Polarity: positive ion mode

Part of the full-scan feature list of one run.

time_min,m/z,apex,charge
7.91,244.899,7.1e0,-
7.92,100.962,1.8e1,-
7.92,135.974,1.6e1,-
7.92,102.508,1.3e1,-
7.92,118.967,1.1e1,-
7.92,314.923,6.1e0,-
7.92,211.930,6.1e0,-
7.94,185.990,7.1e0,-
7.94,108.909,5.1e0,-
7.96,313.906,1.1e1,-
7.96,158.007,1.1e1,-
7.96,365.814,3.2e0,-
7.98,185.930,1.9e1,-
7.98,128.954,1.5e1,-
7.98,119.962,1.2e1,-
7.99,159.970,1.0e1,-
7.99,190.929,6.1e0,-
7.99,202.432,5.1e0,-
8.01,250.866,1.2e1,-
8.01,211.437,8.1e0,-
8.03,110.975,1.2e1,-
8.04,153.965,1.8e1,-
8.04,196.001,4.1e0,-
8.06,144.967,9.1e0,-
8.08,181.933,1.6e1,-
8.09,147.943,2.0e1,-
8.09,260.886,1.0e1,-
8.11,142.997,2.0e1,-
8.13,100.962,2.0e1,-
8.13,155.966,5.1e0,-
8.16,253.896,6.1e0,-
8.16,131.973,3.0e0,-
8.18,178.999,1.7e1,-
8.18,291.904,9.8e0,-
8.18,128.034,7.6e0,-
8.20,109.970,1.4e1,-
8.20,285.919,8.1e0,-
8.20,100.931,3.6e0,-
8.21,391.292,9.1e0,-
8.21,161.976,5.1e0,-
8.23,135.974,1.9e1,-
8.23,100.050,3.0e0,-
8.25,250.870,1.3e1,-
8.28,100.339,6.1e0,-
8.30,281.058,1.0e1,-
8.30,254.867,6.4e0,-
8.32,181.932,1.3e1,-
8.32,298.861,1.3e1,-
8.32,183.929,1.2e1,-
8.32,102.512,1.2e1,-
8.32,100.050,3.0e0,-
8.33,118.968,9.1e0,-
8.33,303.887,7.7e0,-
8.33,256.914,6.1e0,-
8.35,189.935,1.0e1,-
8.35,133.935,5.1e0,-
8.37,153.134,7.1e0,-
8.38,243.892,1.8e1,-
8.38,181.126,1.6e1,-
8.38,267.904,1.5e1,-
8.38,109.974,1.2e1,-
8.38,187.979,9.1e0,-
8.38,199.141,5.1e0,-
8.40,119.963,1.5e1,-
8.40,297.092,1.1e1,-
8.42,102.012,9.6e0,-
8.42,293.896,9.1e0,-
8.42,188.981,6.7e0,-
8.43,313.913,1.2e1,-
8.49,295.894,5.1e0,-
8.50,185.925,1.6e1,-
8.50,100.961,1.6e1,-
8.50,161.975,9.1e0,-
8.50,153.127,5.1e0,-
8.50,359.784,5.1e0,-
8.52,106.909,5.9e0,-
8.55,110.984,9.1e0,-
8.55,100.372,6.1e0,-
8.57,185.993,6.6e0,-
8.59,112.017,1.6e1,-
8.59,116.970,1.3e1,-
8.59,174.961,5.1e0,-
8.60,126.970,1.4e1,-
8.60,267.904,1.1e1,-
8.60,177.062,4.1e0,-
8.60,190.932,3.0e0,-
8.62,179.000,1.7e1,-
8.62,245.886,8.6e0,-
8.62,109.514,6.1e0,-
8.62,102.017,6.1e0,-
8.64,108.966,1.8e1,-
8.64,250.878,1.2e1,-
8.64,241.891,1.1e1,-
8.64,391.295,1.0e1,-
8.64,313.917,9.1e0,-
8.66,130.971,1.5e1,-
8.66,183.930,1.1e1,-
8.66,450.811,3.0e0,-
8.67,110.982,1.3e1,-
8.67,185.996,1.2e1,-
8.67,253.861,4.1e0,-
8.71,124.964,1.1e1,-
8.71,128.034,7.1e0,-
8.72,245.889,1.2e1,-
8.72,118.969,7.1e0,-
8.74,116.975,8.1e0,-
8.76,300.882,7.1e0,-
8.76,146.967,6.1e0,-
8.76,284.917,6.1e0,-
8.79,189.931,1.7e1,-
8.79,183.933,1.1e1,-
8.79,313.915,1.1e1,-
8.79,171.158,8.1e0,-
8.79,444.870,5.1e0,-
8.81,185.929,1.7e1,-
8.81,100.319,7.1e0,-
8.83,243.895,1.8e1,-
8.83,102.508,1.2e1,-
8.83,161.974,7.1e0,-
8.84,113.020,9.1e0,-
8.84,165.990,8.1e0,-
8.84,113.938,5.1e0,-
8.84,196.000,5.1e0,-
8.86,119.963,1.5e1,-
8.88,100.966,1.2e1,-
8.89,108.517,1.4e1,-
8.89,272.882,1.2e1,-
8.89,144.975,1.0e1,-
8.89,110.958,6.5e0,-
8.89,392.306,5.1e0,-
8.91,116.980,9.1e0,-
8.91,295.898,9.1e0,-
8.91,102.098,5.1e0,-
8.93,178.996,1.8e1,-
8.93,250.869,1.4e1,-
8.93,181.933,1.4e1,-
8.93,130.973,1.3e1,-
8.93,409.782,5.1e0,-
8.94,128.954,1.5e1,-
8.94,158.009,1.3e1,-
8.96,420.242,1.4e1,-
8.96,108.520,1.3e1,-
8.96,149.950,4.1e0,-
8.98,512.081,1.1e1,-
9.00,251.030,1.8e1,-
9.00,472.272,1.3e1,-
9.00,126.967,1.1e1,-
9.00,195.005,1.1e1,-
9.00,189.935,9.2e0,-
9.00,174.975,9.1e0,-
9.00,443.109,8.1e0,-
9.00,296.088,8.1e0,-
9.01,222.554,1.2e1,-
9.01,200.987,5.1e0,-
9.03,515.074,1.8e1,1
9.03,511.073,7.1e0,-
9.03,109.513,6.1e0,-
9.03,177.059,6.1e0,-
9.06,184.929,1.7e1,-
9.06,102.510,1.6e1,-
9.06,628.026,9.4e0,-
9.06,111.523,9.0e0,-
9.06,265.114,7.1e0,-
9.06,545.044,5.4e0,-
9.06,304.853,5.1e0,-
9.08,370.180,1.1e1,-
9.08,330.847,4.1e0,-
9.10,321.057,1.5e1,-
9.10,178.998,1.4e1,-
9.10,185.991,1.2e1,-
9.10,302.884,1.1e1,-
9.10,111.526,9.6e0,-
9.10,248.025,9.1e0,-
9.10,608.241,9.1e0,-
9.11,356.116,1.4e1,-
9.11,147.071,1.3e1,-
9.11,416.642,1.0e1,-
9.13,515.068,1.9e1,-
9.15,106.076,1.7e1,-
9.15,875.311,1.2e1,-
9.15,118.966,1.1e1,-
9.15,142.961,1.0e1,-
9.15,630.035,7.1e0,-
9.17,124.965,1.5e1,-
9.17,297.091,1.4e1,-
9.17,156.989,1.1e1,-
9.20,185.925,1.4e1,-
9.20,171.151,6.1e0,-
9.22,291.892,1.0e1,-
9.22,223.993,1.0e1,-
9.22,116.963,9.1e0,-
9.23,126.967,1.6e1,-
9.23,118.969,1.2e1,-
9.27,128.954,1.8e1,-
9.27,119.961,1.3e1,-
9.27,158.007,1.2e1,-
9.27,153.134,1.1e1,-
9.30,250.873,1.2e1,-
9.30,241.893,1.1e1,-
9.32,153.965,1.6e1,-
